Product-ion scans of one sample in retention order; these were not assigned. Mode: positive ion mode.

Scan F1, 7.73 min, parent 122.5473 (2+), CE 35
54.641 50
66.244 53
69.569 50
71.759 60
74.293 56
82.014 354
87.604 50
100.025 999
117.454 51
117.854 47
117.949 50
118.035 352
133.698 49
146.067 54
152.883 49
162.607 55
209.481 58
217.988 601
221.436 55

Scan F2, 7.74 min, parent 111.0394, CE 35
77.999 55
87.005 999
88.005 123
96.010 179
97.010 136

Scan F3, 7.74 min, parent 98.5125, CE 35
56.966 999

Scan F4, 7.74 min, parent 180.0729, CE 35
56.966 999
57.071 129
97.992 586
116.002 242
128.951 43
137.015 58
155.975 213

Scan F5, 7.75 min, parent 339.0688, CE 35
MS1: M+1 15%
84.960 999
102.971 159
120.981 64
220.085 218
288.058 264
298.043 43
306.068 232
316.052 365
334.062 144

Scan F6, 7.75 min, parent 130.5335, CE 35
78.998 116
88.953 55
97.008 999
120.024 374

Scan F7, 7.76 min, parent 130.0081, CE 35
78.998 143
88.953 57
97.008 999
120.024 390
130.008 67

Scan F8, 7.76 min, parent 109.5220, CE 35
67.055 48
77.999 78
81.070 40
86.007 238
87.005 999
95.012 50
96.010 169

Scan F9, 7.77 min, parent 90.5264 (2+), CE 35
54.932 94
56.966 999
63.963 90
67.002 117
67.511 219
72.081 265
73.316 101
76.516 213
79.019 213
87.005 116
88.024 133
96.010 116
96.327 99
97.029 86
99.314 110
113.964 155
131.436 96
131.975 161
138.839 107
168.917 101

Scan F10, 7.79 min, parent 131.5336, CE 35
71.930 54
78.998 43
89.940 137
90.904 168
97.008 168
99.004 375
107.951 138
122.019 999
125.961 183

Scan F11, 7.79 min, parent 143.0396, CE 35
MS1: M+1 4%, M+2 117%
56.943 68
72.938 85
90.948 52
97.008 92
102.013 48
113.964 344
118.968 125
119.988 62
120.024 999
131.974 124
137.998 48
143.040 67

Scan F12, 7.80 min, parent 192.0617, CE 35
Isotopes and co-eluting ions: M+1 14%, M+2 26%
55.069 62
63.983 67
79.978 64
80.948 68
84.044 62
100.025 134
105.963 383
110.009 84
116.966 92
119.049 122
128.019 999
133.065 202
139.982 82
146.030 335
149.940 102
167.964 122
167.977 110
168.940 197

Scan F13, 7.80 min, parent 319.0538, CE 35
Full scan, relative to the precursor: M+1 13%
89.901 53
148.855 52
190.191 48
206.194 53
213.984 100
219.075 318
219.088 107
221.092 46
231.995 852
250.005 999
255.011 103
273.022 82

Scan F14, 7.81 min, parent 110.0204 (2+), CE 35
77.999 61
86.007 58
87.005 999
96.010 212
98.512 109
113.964 256
131.974 149

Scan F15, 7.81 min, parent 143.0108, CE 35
56.943 41
72.938 92
90.948 65
97.008 83
102.013 54
113.964 372
118.968 226
119.988 69
120.024 999
131.974 165
137.998 63

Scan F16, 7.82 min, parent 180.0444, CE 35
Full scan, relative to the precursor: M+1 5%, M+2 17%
56.966 999
57.071 58
97.992 576
102.949 43
116.002 222
128.951 42
155.975 233

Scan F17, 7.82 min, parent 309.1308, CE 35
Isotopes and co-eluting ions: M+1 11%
63.920 45
71.063 49
80.948 257
82.945 97
87.862 50
104.056 48
141.959 60
221.979 298
309.130 999

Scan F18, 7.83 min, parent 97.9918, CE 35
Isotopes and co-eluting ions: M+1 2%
56.966 999

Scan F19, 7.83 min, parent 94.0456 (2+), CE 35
62.025 44
71.030 999
80.035 268
82.538 137

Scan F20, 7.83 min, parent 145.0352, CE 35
62.930 70
103.956 64
121.966 999
122.019 138

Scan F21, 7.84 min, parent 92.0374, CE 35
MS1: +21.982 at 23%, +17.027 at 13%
52.019 999
56.966 246

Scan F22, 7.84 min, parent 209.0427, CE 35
57.071 476
84.960 999
102.971 153
125.986 155
137.014 75
143.997 187
146.020 72
149.060 94
165.046 104
174.051 119
184.969 51

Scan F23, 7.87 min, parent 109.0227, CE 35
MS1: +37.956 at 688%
54.064 59
57.057 61
62.020 64
63.000 84
67.055 144
85.007 290
86.007 999
94.013 138
95.012 138

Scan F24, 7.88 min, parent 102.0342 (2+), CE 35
56.966 972
58.505 87
59.061 69
67.511 278
70.013 117
76.516 171
79.018 999
88.024 729
90.526 62
97.029 44
99.532 49

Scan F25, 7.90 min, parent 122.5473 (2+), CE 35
50.228 47
52.011 52
55.164 50
55.798 45
60.652 52
62.063 45
63.389 45
65.067 47
70.375 51
79.019 73
82.014 229
91.025 47
94.066 75
95.260 50
96.856 59
100.025 999
112.704 51
115.689 52
118.035 245
118.299 47
153.280 52
155.258 55
157.595 49
173.632 48
176.784 58
178.253 53
203.720 49
219.760 425

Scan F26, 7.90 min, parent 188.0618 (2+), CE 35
55.935 92
57.071 628
88.022 60
105.935 80
123.945 48
128.951 68
137.015 152
146.020 92
146.962 51
162.543 91
163.940 130
164.946 48
165.046 188
174.051 186
181.950 136
213.984 83
217.777 66
217.790 362
231.995 887
250.005 999
251.009 43
255.011 309
273.022 199
274.518 44
301.687 64

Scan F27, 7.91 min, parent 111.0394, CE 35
77.999 74
87.005 999
88.005 122
96.010 180
97.010 104

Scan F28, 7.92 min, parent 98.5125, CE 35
56.966 999

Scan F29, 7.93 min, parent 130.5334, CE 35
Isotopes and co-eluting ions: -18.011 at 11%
78.998 143
88.953 56
97.008 999
120.024 383

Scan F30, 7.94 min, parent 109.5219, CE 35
67.055 45
86.007 246
87.005 999
96.010 161

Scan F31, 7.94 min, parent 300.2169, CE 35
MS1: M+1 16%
60.952 690
89.021 651
155.085 757
208.884 999

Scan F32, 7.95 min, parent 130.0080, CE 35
78.998 133
88.953 56
97.008 999
120.024 316
130.008 59

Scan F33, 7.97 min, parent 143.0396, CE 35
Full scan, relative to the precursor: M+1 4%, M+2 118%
56.943 44
72.938 78
102.013 43
113.964 245
118.968 136
120.024 999
131.975 88
137.998 100
143.040 65

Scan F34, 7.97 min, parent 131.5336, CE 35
71.930 66
72.045 40
89.940 112
90.904 117
97.008 146
99.004 402
107.951 125
122.019 999
125.961 140

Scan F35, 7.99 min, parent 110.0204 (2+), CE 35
77.999 53
86.007 64
87.005 999
96.010 176
98.512 117
113.964 232
131.974 119

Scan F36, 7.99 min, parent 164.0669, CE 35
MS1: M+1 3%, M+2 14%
82.014 160
100.025 999
118.035 452
123.040 111
141.051 47

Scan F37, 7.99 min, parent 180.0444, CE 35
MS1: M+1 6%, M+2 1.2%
56.966 999
57.071 49
97.992 629
102.949 46
116.002 260
128.951 58
151.091 78
155.975 211

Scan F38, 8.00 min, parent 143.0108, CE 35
56.943 49
60.958 46
72.938 90
97.008 74
102.013 57
113.964 310
118.968 182
120.024 999
131.974 130
137.998 101

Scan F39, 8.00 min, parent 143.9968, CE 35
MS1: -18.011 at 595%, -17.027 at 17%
69.908 57
84.960 151
96.004 52
97.008 63
111.023 46
119.988 122
120.024 999
121.892 48
137.998 69

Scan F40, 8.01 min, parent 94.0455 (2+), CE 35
62.024 44
71.030 999
80.035 243
82.538 156

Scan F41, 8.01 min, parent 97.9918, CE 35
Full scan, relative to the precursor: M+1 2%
56.966 999

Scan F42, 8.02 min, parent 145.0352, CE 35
62.930 68
103.956 66
121.966 999
122.019 138

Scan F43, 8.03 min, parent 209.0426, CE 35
57.071 339
84.960 999
102.971 133
120.981 41
125.986 145
137.014 57
143.997 194
146.020 43
149.060 90
165.046 118
174.051 101
184.969 56

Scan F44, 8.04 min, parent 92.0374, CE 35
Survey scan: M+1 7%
52.019 999
65.039 149
92.037 232

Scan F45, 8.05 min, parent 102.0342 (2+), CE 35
56.966 999
58.505 102
59.061 67
67.511 288
70.013 172
76.516 190
79.018 915
88.024 736
90.526 83
97.029 70
99.532 59

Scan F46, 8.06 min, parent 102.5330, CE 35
56.966 948
70.013 116
79.018 999
88.024 685
97.008 46
97.029 48

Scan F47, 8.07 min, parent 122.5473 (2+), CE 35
57.129 84
57.748 79
59.403 89
63.874 88
79.018 108
82.014 338
100.025 999
102.251 85
118.035 436
137.766 113
153.164 78
164.173 92
185.187 97
208.390 82
218.288 87
218.848 545
218.862 288

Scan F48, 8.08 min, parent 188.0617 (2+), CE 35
55.935 79
57.071 733
88.022 60
105.935 78
123.945 57
128.951 93
134.512 47
137.014 129
146.020 188
146.962 48
149.099 48
162.543 77
163.940 87
163.966 43
165.046 179
174.051 197
181.950 157
213.985 41
220.403 63
220.417 195
231.995 931
232.998 45
250.006 999
255.011 300
268.017 44
273.022 235
329.174 44

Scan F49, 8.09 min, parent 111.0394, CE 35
77.999 55
87.005 999
88.005 105
96.010 173
97.010 113

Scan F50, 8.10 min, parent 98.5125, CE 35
56.966 999

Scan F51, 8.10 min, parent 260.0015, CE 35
172.943 852
190.953 947
195.958 999
213.969 966
218.035 248
219.456 258
222.643 636
222.659 831
222.669 494
224.450 270
229.492 283
232.082 531
236.949 313
245.949 277

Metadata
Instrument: Thermo Q Exactive HF hybrid Orbitrap
Run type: pooled QC
Sample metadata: material: Phytoplankton
Study: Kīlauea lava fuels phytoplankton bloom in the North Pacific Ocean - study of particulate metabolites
